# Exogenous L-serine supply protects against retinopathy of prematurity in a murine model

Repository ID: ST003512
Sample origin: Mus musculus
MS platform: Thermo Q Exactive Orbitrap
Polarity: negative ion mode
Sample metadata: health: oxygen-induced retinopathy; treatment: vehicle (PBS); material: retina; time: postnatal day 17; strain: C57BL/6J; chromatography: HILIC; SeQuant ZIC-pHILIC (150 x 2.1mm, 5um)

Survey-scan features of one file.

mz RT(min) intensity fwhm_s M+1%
171.011 3.76 1.4e4 14 -
96.008 3.78 7.0e4 5 -
138.029 3.78 5.4e4 5 -
179.056 3.78 4.9e4 37 -
140.045 3.78 4.6e4 87 -
94.040 3.78 3.9e4 101 -
232.083 3.78 2.5e4 106 -
149.034 3.78 2.4e4 6 -
85.003 3.78 2.2e4 10 -
176.064 3.78 2.1e4 84 -
97.003 3.78 1.8e4 21 -
192.032 3.82 3.4e4 19 -
190.061 3.82 1.7e4 65 -
189.040 3.82 1.7e4 13 -
121.003 3.84 1.6e4 73 -
78.384 3.86 2.2e4 8 -
188.001 3.86 2.1e4 14 -
134.042 3.86 2.1e4 6 -
96.984 3.86 1.6e4 75 -
115.578 3.86 1.5e4 9 -
69.917 3.86 1.5e4 43 -
174.085 3.86 1.5e4 22 -
157.086 3.86 1.3e4 60 -
134.046 3.91 1.0e5 34 -
107.055 3.91 3.0e4 10 -
103.029 3.91 1.7e4 36 -
94.996 3.91 1.6e4 10 -
196.971 3.91 1.4e4 21 -
178.097 3.91 1.2e4 21 -
115.050 3.93 1.8e4 144 -
128.016 3.93 1.5e4 34 -
131.070 3.95 4.4e4 37 -
94.963 3.95 2.0e4 14 -
92.020 3.99 2.9e4 16 -
297.137 3.99 1.9e4 17 -
188.110 3.99 1.8e4 14 -
109.003 3.99 1.2e4 33 -
93.000 4.01 3.2e4 17 -
236.077 4.01 1.8e4 23 -
74.990 4.04 6.6e4 18 -
281.142 4.04 2.5e4 17 -
123.038 4.04 2.1e4 49 -
130.930 4.04 2.0e4 96 -
217.091 4.04 1.3e4 41 -
229.083 4.06 5.9e4 18 -
176.081 4.06 5.0e4 153 -
191.056 4.06 4.9e4 99 -
176.056 4.06 4.6e4 104 -
199.061 4.06 4.5e4 35 -
107.015 4.06 3.8e4 5 -
158.034 4.06 3.1e4 84 -
212.056 4.06 2.7e4 32 -
195.066 4.06 2.4e4 73 -
174.041 4.06 2.4e4 49 -
185.069 4.06 2.2e4 27 -
134.042 4.06 1.8e4 21 -
144.019 4.06 1.8e4 21 -
217.108 4.06 1.6e4 21 -
259.094 4.06 1.5e4 116 -
273.109 4.06 1.5e4 38 -
111.038 4.06 1.4e4 36 -
107.060 4.06 1.4e4 19 -
574.919 4.06 1.3e4 9 -
110.071 4.06 1.3e4 21 -
308.125 4.06 1.2e4 7 -
130.027 4.06 1.2e4 13 -
258.110 4.06 1.2e4 8 -
235.073 4.06 1.2e4 14 -
93.019 4.06 1.1e4 20 -
93.018 4.10 2.1e4 16 -
147.074 4.10 1.4e4 62 -
115.039 4.10 1.3e4 35 -
96.044 4.12 2.0e4 61 -
230.067 4.12 1.8e4 75 -
188.064 4.12 1.4e4 22 -
223.797 4.12 1.4e4 43 -
221.799 4.15 1.6e4 22 -
185.057 4.15 1.6e4 31 -
83.010 4.15 1.5e4 65 -
186.066 4.17 1.9e4 18 -
208.061 4.17 1.9e4 20 -
109.019 4.17 1.3e4 135 -
172.087 4.17 1.2e4 14 -
120.032 4.17 1.2e4 15 -
125.898 4.19 1.5e4 31 -
226.091 4.19 1.2e4 17 -
212.001 4.21 9.5e4 10 -
313.163 4.21 3.1e4 54 -
132.029 4.21 1.3e4 60 -
216.985 4.23 7.3e4 31 -
305.918 4.23 3.9e4 36 -
269.247 4.23 2.4e4 65 -
97.003 4.23 1.7e4 31 -
257.239 4.23 1.6e4 119 -
267.232 4.23 1.5e4 26 -
88.488 4.25 1.4e4 56 -
183.010 4.27 1.2e4 27 -
193.018 4.30 3.0e4 22 -
124.990 4.32 4.9e4 17 -
96.959 4.32 2.9e4 27 -
